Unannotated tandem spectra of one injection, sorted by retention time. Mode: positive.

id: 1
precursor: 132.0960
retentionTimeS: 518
       mz  Relative
  86.0879       100
  87.0934        11
  88.9890         3
  97.9930         4
 113.9623         3
 118.9533         3
 121.0164         4
 132.0972        21
//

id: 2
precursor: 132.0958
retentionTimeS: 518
       mz  Relative
  83.9889        11
  86.0873       100
  87.0813        10
  88.0002        12
  97.0014        13
 103.0447         6
 115.9528         8
 126.9465         4
 132.0951        61
//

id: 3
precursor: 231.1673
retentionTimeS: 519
       mz  Relative
  86.0887       100
  87.0901        12
 148.0815         6
 162.9049         4
 165.9593         4
 172.0837         5
 181.0912         2
 184.8825        10
 185.1635         6
 190.8840         4
 208.9028         3
 231.1698        19
//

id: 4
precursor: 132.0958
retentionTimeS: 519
       mz  Relative
  86.0884       100
 116.9643         6
 132.0965        50
//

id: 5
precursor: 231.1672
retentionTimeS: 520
       mz  Relative
  86.0883       100
  87.0942         9
 117.0777         4
 118.0729         4
 132.0975         4
 155.1400         3
 171.0628         4
 184.9857         3
 185.1579         8
 187.1604         3
 189.0999         7
 190.0914         4
 190.9001         8
 191.8978         3
 213.1578         8
 215.1347         4
 216.1542         5
 231.1669        18
//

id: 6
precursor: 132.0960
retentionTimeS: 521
       mz  Relative
  86.0886       100
  87.0853         9
  87.9965         7
  97.0033        16
 132.0949        87
//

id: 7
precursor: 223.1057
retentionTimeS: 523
       mz  Relative
  84.0386         8
 103.0442        20
 120.0743       100
 121.0774        13
 132.0732        18
 156.9386        10
 162.0490         6
 168.1052         9
 171.9643         6
 179.1265         7
 195.0350         9
 200.9597        12
//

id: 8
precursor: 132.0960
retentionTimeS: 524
       mz  Relative
  86.0877       100
  88.0294         5
 103.0442         4
 132.0965        25
//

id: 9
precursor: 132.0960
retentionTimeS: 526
       mz  Relative
  86.0881       100
  97.0024        20
 103.0430         5
 132.0971        66
//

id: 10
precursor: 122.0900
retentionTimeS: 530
       mz  Relative
  77.0266         6
  79.0443         7
 105.0398         3
 105.0624       100
 106.0640         7
 106.9542         2
 122.0922        23
//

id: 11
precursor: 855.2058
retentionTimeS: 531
       mz  Relative
 223.0637         8
 224.0621         7
 225.0415        11
 226.0383         7
 285.0078        20
 298.0815         8
 299.0594        19
 300.0611        11
 301.0596         8
 355.0705        31
 356.0686        14
 357.0688        11
 359.0306        12
 371.1030        28
 372.1032        14
 373.1001        18
 374.0943         9
 429.0873         7
 430.0892         9
 446.1107         7
 447.1131        11
 855.2036       100
//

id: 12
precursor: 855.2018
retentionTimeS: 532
       mz  Relative
 153.1346        17
 186.1202        15
 190.9949        20
 223.0564        17
 225.0427        40
 265.0105        22
 284.0285        16
 285.0045        17
 299.0675        37
 356.0671        32
 357.0653        47
 359.0261        32
 360.0294        19
 371.0952        32
 372.1061        50
 373.0951        41
 413.7663        16
 429.0951        17
 431.0872        22
 445.1136        25
 506.0972        15
 855.2010       100
//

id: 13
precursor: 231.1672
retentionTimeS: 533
       mz  Relative
  86.0887       100
 105.0605         6
 108.0345        10
 130.0819         9
 148.0801         8
 168.1440        10
 208.9099         8
 231.1694         5
//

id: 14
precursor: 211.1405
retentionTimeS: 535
       mz  Relative
  86.0884        10
  98.0525         9
 136.1174         6
 140.1297         8
 166.0823         7
 167.1500         8
 198.1317         6
 211.1396       100
//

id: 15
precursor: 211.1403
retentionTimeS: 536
       mz  Relative
  83.0752        10
  84.0722        11
  86.0819         9
 123.1041         6
 125.0570        12
 127.0791        15
 136.1156         6
 155.0662         5
 155.9762        10
 167.1282         8
 194.1096         8
 195.0742         9
 195.1366         9
 211.1409       100
//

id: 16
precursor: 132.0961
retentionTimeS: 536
       mz  Relative
  80.9307         5
  86.0887       100
  86.1099         8
  98.0009         8
 116.9548         6
 121.9622         5
 124.9587        10
 132.0931        25
//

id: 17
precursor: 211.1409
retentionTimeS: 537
       mz  Relative
  82.0206         5
  86.0822         4
  98.0534        15
 105.0655         5
 111.0836         5
 137.0927         5
 139.1362         5
 148.0990         7
 155.1203         4
 155.1482         4
 183.1489         4
 192.1000         7
 211.1402       100
//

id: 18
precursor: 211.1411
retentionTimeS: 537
       mz  Relative
  86.0865        21
  98.0479         7
 123.0735         7
 123.1095        11
 127.0748         6
 183.1424         6
 211.1422       100
//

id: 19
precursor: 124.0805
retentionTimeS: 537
       mz  Relative
  83.1143         3
 105.9486         3
 106.0657         7
 124.0805       100
//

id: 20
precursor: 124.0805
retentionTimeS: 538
       mz  Relative
  83.0547         4
 106.0655        16
 124.0814       100
//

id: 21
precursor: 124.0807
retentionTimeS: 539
       mz  Relative
  83.0553         8
 106.0653         9
 124.0795       100
//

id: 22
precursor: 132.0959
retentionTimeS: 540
       mz  Relative
  83.9890         5
  86.0870       100
  87.0916        16
 115.1369         2
 132.0959        30
//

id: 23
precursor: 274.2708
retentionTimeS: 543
       mz  Relative
  82.9301         7
  85.0944        10
  88.0666         6
 118.0735        10
 136.0685        12
 146.0907         8
 151.1403         6
 158.1772         6
 255.2587        11
 256.2583         4
 257.2569         7
 274.2740       100
//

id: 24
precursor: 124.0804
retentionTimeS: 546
       mz  Relative
  83.0540         6
  86.0851         3
 106.0644         6
 124.0809       100
//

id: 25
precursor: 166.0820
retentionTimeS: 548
       mz  Relative
  80.9376         2
  83.0524         3
 103.0496         2
 104.0510         2
 107.0448         2
 120.0251         2
 120.0737       100
 121.0778        14
 124.0813         3
 125.0853         2
 131.0455         3
 134.0787         2
 139.1161         2
 140.1222         3
 147.1118         2
 149.0641         2
 150.0527         1
 166.0819        17
//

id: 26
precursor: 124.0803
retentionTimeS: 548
       mz  Relative
  79.0440         3
 106.0643         7
 124.0802       100
//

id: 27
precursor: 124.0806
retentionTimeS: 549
       mz  Relative
 106.0684         9
 107.0669         2
 124.0806       100
//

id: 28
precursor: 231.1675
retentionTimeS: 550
       mz  Relative
  86.0509         3
  86.0874       100
  87.0885         3
 113.0719         4
 123.0775         2
 184.8856         6
 184.9723         4
 186.1597         3
 187.1358         2
 190.8971         7
 213.0860         5
 231.1695        19
//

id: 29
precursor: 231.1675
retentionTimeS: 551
       mz  Relative
  86.0879       100
  87.0928        17
 132.0364         2
 146.0919         4
 170.0346         3
 174.0615         4
 184.8841         6
 185.1616         2
 187.1413         4
 190.8984         5
 204.1303         5
 229.1508         3
 231.1688        33
//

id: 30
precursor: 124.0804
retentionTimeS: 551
       mz  Relative
 106.0671        16
 124.0809       100
//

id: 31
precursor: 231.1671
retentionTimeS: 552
       mz  Relative
  82.9365         4
  85.0230         5
  86.0882       100
  87.0902        11
 105.0631         3
 113.0780         4
 120.0688         3
 162.8999         3
 166.1158         2
 181.0907         4
 184.1086         4
 184.8853        12
 185.1627         5
 186.8841         2
 190.8976         8
 191.0825         5
 195.1330         4
 210.9092         4
 212.2543         2
 229.1515         4
 231.1663        29
//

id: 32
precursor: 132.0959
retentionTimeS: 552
       mz  Relative
  86.0881       100
  87.0530         4
  87.1016         6
  92.9458         3
 132.0954        34
//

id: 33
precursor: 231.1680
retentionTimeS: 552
       mz  Relative
  79.0420         3
  86.0879       100
  87.0920        17
 118.0778         3
 120.0581         3
 123.0794         4
 153.1220         4
 156.9662         4
 172.1655         3
 185.1594         3
 188.9045         3
 189.1193         6
 190.8981         9
 202.8601         2
 229.1483         3
 231.1683        16
//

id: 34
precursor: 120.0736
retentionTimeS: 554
       mz  Relative
 103.0445        12
 105.0496         7
 105.0594         7
 120.0746       100
//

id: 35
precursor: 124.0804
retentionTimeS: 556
       mz  Relative
 106.0703        14
 124.0804       100
//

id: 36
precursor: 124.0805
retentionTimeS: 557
       mz  Relative
  81.0604         4
  83.0518         9
  84.0464         5
  96.0549         4
 105.0609         4
 106.0682        14
 124.0797       100
//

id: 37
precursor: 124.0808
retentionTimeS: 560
       mz  Relative
  83.0477         9
 107.0521         3
 124.0811       100
//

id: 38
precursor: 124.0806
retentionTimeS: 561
       mz  Relative
  83.0516        11
  98.0439         4
 105.0270         4
 106.0676         7
 124.0802       100
//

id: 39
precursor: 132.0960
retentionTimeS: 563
       mz  Relative
  86.0884       100
  87.0929         4
 100.0028         4
 107.0067         5
 114.0479         5
 115.9707         2
 132.0970        41
//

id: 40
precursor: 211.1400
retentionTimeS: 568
       mz  Relative
  76.0279        10
  98.0502        11
  98.0639        12
 150.0541        11
 150.1243        11
 154.0685         9
 155.0701        11
 155.1461         6
 170.1784        12
 182.0992         7
 183.1423        14
 195.0921        10
 209.2036         9
 211.1426       100
//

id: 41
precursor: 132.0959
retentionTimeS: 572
       mz  Relative
  86.0876       100
  97.0036        12
 103.0460         5
 106.0082         6
 112.0104         6
 121.9618        19
 132.0996        29
//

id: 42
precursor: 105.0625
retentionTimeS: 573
       mz  Relative
  79.0450        13
 103.0469        10
 105.0622       100
//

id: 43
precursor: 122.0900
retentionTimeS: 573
       mz  Relative
 103.0457         4
 105.0629       100
 122.0896        40
//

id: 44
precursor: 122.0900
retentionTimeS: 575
       mz  Relative
  88.9917         2
 103.0485         2
 105.0627       100
 106.0669         3
 107.0626         1
 122.0896        24
//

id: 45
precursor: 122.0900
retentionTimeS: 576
       mz  Relative
  79.0402         2
 103.0466         7
 105.0626       100
 106.0681         3
 122.0897        18
//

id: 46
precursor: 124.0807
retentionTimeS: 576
       mz  Relative
  80.0454         3
 105.0637         3
 106.0670         7
 124.0809       100
//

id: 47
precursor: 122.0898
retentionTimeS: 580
       mz  Relative
  81.0597         2
  83.0550         1
 103.0451         3
 105.0195         2
 105.0626       100
 106.0673        10
 106.9962         3
 122.0903        30
//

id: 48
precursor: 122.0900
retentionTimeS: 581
       mz  Relative
 103.0550         3
 105.0620       100
 106.0654         5
 122.0909        29
//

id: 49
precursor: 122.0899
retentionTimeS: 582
       mz  Relative
  83.0511         2
 105.0623       100
 106.0668         2
 122.0916        31
//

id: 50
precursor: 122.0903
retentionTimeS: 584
       mz  Relative
  79.0460         6
  83.0501         3
  98.9404         2
 105.0318         2
 105.0629       100
 106.0695         4
 122.0887        22
//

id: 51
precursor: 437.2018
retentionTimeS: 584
       mz  Relative
 119.0422         8
 120.0572         5
 135.9637         6
 136.0703        52
 139.0762         8
 156.0220         6
 165.0809        10
 191.0782         6
 203.0502         6
 203.0977       100
 204.0997        30
 207.1091        28
 208.1164        10
 225.0733         6
 235.1066        17
 267.0631        12
 322.1897         6
 334.1806         7
 396.1933         8
 403.3427         5
 430.2469         7
 435.2319         7
//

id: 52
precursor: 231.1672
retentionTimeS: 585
       mz  Relative
  83.0730         3
  86.0880       100
  87.0928        14
 114.0824         3
 118.0709         3
 132.0607         2
 142.1133         3
 148.0843         3
 162.9915         2
 181.0022         2
 181.0910         3
 184.1517         3
 184.8666         4
 184.8895         8
 187.1414         2
 188.9045         3
 190.8954         9
 229.1394         2
 231.1671        32
//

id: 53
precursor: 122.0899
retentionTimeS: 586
       mz  Relative
  77.0237         3
  79.0459        14
 103.0466         5
 105.0630       100
 105.0943         2
 106.0654        11
 106.8739         2
 106.9229         2
 107.0033         2
 107.0729         1
 122.0908        22
//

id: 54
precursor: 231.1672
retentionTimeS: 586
       mz  Relative
  86.0881       100
 132.0948        13
 148.0825         5
 162.8971         9
 163.0126        12
 165.9598         9
 184.8888         7
 190.8957         6
 191.1419        14
 231.1711        29
//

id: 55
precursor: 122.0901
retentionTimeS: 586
       mz  Relative
  79.0445         6
  80.9407         2
 103.0461         2
 105.0627       100
 106.0576         1
 106.8748         1
 116.9694         2
 122.0893        27
//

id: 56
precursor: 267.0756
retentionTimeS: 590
       mz  Relative
  85.0906         4
 142.1501         6
 149.0720         4
 166.8868         3
 176.0464         5
 203.0778        34
 219.0567         4
 226.0979         4
 267.0724       100
//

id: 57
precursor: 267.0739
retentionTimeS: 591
       mz  Relative
  83.0753         6
  98.9085        11
 102.0468        11
 106.0413        13
 107.0812        12
 108.0499        11
 121.0815        11
 129.0860         6
 137.1005         8
 181.0884        12
 203.0724         5
 210.0489         8
 226.2435         7
 234.0312         9
 267.0768       100
//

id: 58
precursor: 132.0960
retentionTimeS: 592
       mz  Relative
  74.9296         3
  86.0880       100
 102.0391         3
 115.9537         4
 121.9594        17
 132.0951        44
//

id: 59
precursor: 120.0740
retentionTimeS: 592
       mz  Relative
  93.0648         4
 103.0469        26
 105.0632        31
 120.0749       100
//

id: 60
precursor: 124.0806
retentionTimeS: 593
       mz  Relative
  83.0543         2
 105.0638         2
 106.0669        10
 124.0806       100
//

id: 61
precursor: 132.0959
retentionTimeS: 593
       mz  Relative
  86.0884       100
  87.0862         6
  90.9678         5
  91.9668         5
 106.0105         4
 110.0178         8
 121.9708        10
 123.9625         4
 132.0970        37
//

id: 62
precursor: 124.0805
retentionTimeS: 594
       mz  Relative
  80.0361         2
  83.0514         3
 105.0616         1
 106.0668         1
 107.0764         2
 122.0779         1
 122.1380         3
 124.0804       100
//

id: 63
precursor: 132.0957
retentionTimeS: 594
       mz  Relative
  86.0880       100
  87.9948         4
 121.9607        13
 132.0961        13
//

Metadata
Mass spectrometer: maXis
Run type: blank
Method: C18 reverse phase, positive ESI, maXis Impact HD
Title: HMP cultures full set
Repository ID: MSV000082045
